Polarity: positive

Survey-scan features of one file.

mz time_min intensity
112.007 0.70 2.7e2
213.918 0.70 2.3e2
382.929 0.70 1.5e2
128.021 0.70 1.3e2
642.877 0.70 1.2e2
414.878 0.70 8.8e1
643.872 0.70 7.9e1
110.002 0.71 7.7e2
223.989 0.71 3.5e2
182.964 0.71 3.3e2
200.974 0.71 2.6e2
140.963 0.71 2.4e2
640.880 0.71 2.0e2
254.944 0.71 1.6e2
638.883 0.71 1.6e2
225.990 0.71 1.5e2
641.876 0.71 1.5e2
413.878 0.71 1.3e2
669.834 0.71 1.2e2
268.951 0.71 1.2e2
183.965 0.71 1.2e2
202.972 0.71 1.2e2
184.961 0.71 1.1e2
671.836 0.71 1.1e2
670.833 0.71 1.0e2
151.037 0.71 1.0e2
383.927 0.71 8.6e1
100.026 0.71 5.6e1
111.010 0.72 2.9e2
639.880 0.72 1.4e2
114.989 0.72 1.4e2
255.941 0.72 8.2e1
299.898 0.72 8.1e1
214.916 0.72 8.1e1
112.969 0.72 8.0e1
201.975 0.72 8.0e1
415.874 0.72 7.4e1
270.950 0.72 6.1e1
673.821 0.72 5.7e1
320.867 0.75 4.9e2
610.718 0.77 1.5e2
778.647 0.77 1.4e2
444.793 0.77 1.4e2
946.563 0.77 1.3e2
948.558 0.77 1.3e2
1200.449 0.77 1.0e2
998.533 0.77 7.7e1
510.786 0.77 6.6e1
762.670 0.77 6.0e1
526.757 0.78 4.0e2
442.796 0.78 3.2e2
274.875 0.78 3.0e2
528.755 0.78 2.3e2
546.729 0.78 2.0e2
796.618 0.78 1.6e2
694.680 0.78 1.6e2
358.834 0.78 1.1e2
190.915 0.78 1.0e2
1082.492 0.78 8.0e1
1208.424 0.78 7.9e1
1039.506 0.78 7.5e1
1081.493 0.78 6.4e1
798.618 0.78 6.3e1
1452.325 0.78 6.0e1
1538.285 0.78 5.4e1
1450.343 0.78 5.4e1
290.845 0.79 3.4e3
542.727 0.79 1.5e3
458.767 0.79 1.1e3
122.922 0.79 1.1e3
710.652 0.79 2.6e2
626.692 0.79 2.3e2
124.924 0.79 2.3e2
718.605 0.79 2.0e2
880.573 0.79 1.9e2
712.652 0.79 1.8e2
1048.504 0.79 1.6e2
862.592 0.79 1.5e2
1052.468 0.79 1.4e2
462.765 0.79 1.2e2
1116.482 0.79 1.1e2
207.894 0.79 1.0e2
1126.453 0.79 9.9e1
1050.493 0.79 9.3e1
1304.355 0.79 8.7e1
276.873 0.79 7.3e1
1302.384 0.79 7.2e1
1041.501 0.79 7.0e1
1123.461 0.79 6.8e1
1131.446 0.79 6.8e1
1202.436 0.79 6.2e1
1286.394 0.79 6.1e1
1167.443 0.79 6.0e1
714.649 0.79 5.4e1
292.847 0.79 1.3e3
208.885 0.79 6.7e2
632.651 0.79 3.0e2
374.809 0.79 2.6e2
634.648 0.79 1.9e2
294.847 0.79 1.9e2
616.678 0.79 1.3e2
1090.462 0.79 8.2e1
448.751 0.79 7.7e1
1370.367 0.79 6.1e1
924.526 0.80 5.9e1
212.850 0.81 4.8e2
175.119 0.82 3.6e2
171.018 0.82 3.1e2
222.030 0.82 1.7e2
134.045 0.83 1.1e2
147.076 0.84 6.1e2
104.104 0.84 4.8e2
305.136 0.84 1.4e2
130.047 0.85 5.3e2
258.111 0.85 1.6e2
120.066 0.85 5.3e1
148.057 0.85 6.4e2
104.071 0.85 1.8e2
102.056 0.85 1.5e2
149.064 0.85 7.6e1
215.020 0.87 1.5e2
219.026 0.88 1.3e2
455.115 0.90 5.7e2
457.111 0.90 9.2e1
138.054 0.90 4.1e2
293.063 0.92 6.7e2
263.015 0.92 4.2e2
116.069 0.92 3.7e2
427.094 0.92 6.3e1
148.061 0.93 2.5e2
161.095 0.93 5.8e1
247.052 0.93 5.8e1
543.129 0.94 1.2e3
382.077 0.94 9.3e2
705.182 0.94 3.5e2
363.069 0.94 2.2e2
487.162 0.94 1.3e2
1209.374 0.94 8.2e1
491.177 0.94 6.7e1
1227.370 0.94 6.0e1
325.112 0.95 7.4e2
343.123 0.95 4.0e2
127.038 0.95 3.6e2
335.063 0.95 3.4e2
145.050 0.95 2.6e2
505.173 0.95 2.3e2
523.186 0.95 1.7e2
289.090 0.95 1.6e2
361.135 0.95 1.4e2
163.062 0.95 1.4e2
277.107 0.95 9.9e1
441.102 0.95 6.9e1
652.232 0.95 6.2e1
686.243 0.95 5.9e1
109.029 0.95 5.4e1
348.068 0.96 7.8e2
276.121 0.96 2.4e2
484.117 0.96 1.3e2
712.195 0.96 1.1e2
783.214 0.96 1.1e2
279.048 0.96 1.0e2
261.037 0.96 9.6e1
883.256 0.96 9.0e1
541.136 0.96 8.7e1
713.195 0.96 6.1e1
381.066 0.96 3.2e3
383.079 0.96 7.3e2
365.104 0.96 4.8e2
723.196 0.96 4.2e2
738.154 0.96 2.1e2
1065.314 0.96 2.1e2
476.164 0.96 1.3e2
576.100 0.96 1.2e2
396.040 0.96 1.1e2
541.129 0.96 1.0e2
489.190 0.96 1.0e2
558.086 0.96 8.7e1
542.134 0.96 6.6e1
1080.268 0.96 6.4e1
738.145 0.97 1.6e2
414.047 0.97 6.1e1
134.046 0.97 5.4e1
837.132 0.98 7.7e1
517.006 1.00 9.9e1
396.033 1.00 9.5e1
460.203 1.01 9.8e1
118.087 1.01 1.1e2
495.018 1.03 5.5e1
130.052 1.07 6.4e1
277.971 1.12 8.3e1
118.087 1.29 1.2e2
136.063 1.31 5.7e1
348.070 1.32 7.6e2
185.009 1.36 6.7e1
242.991 1.40 5.5e1
150.060 1.45 1.1e2
133.032 1.45 9.3e1
462.976 1.48 7.8e1
143.035 1.48 6.5e1
169.013 1.49 2.1e2
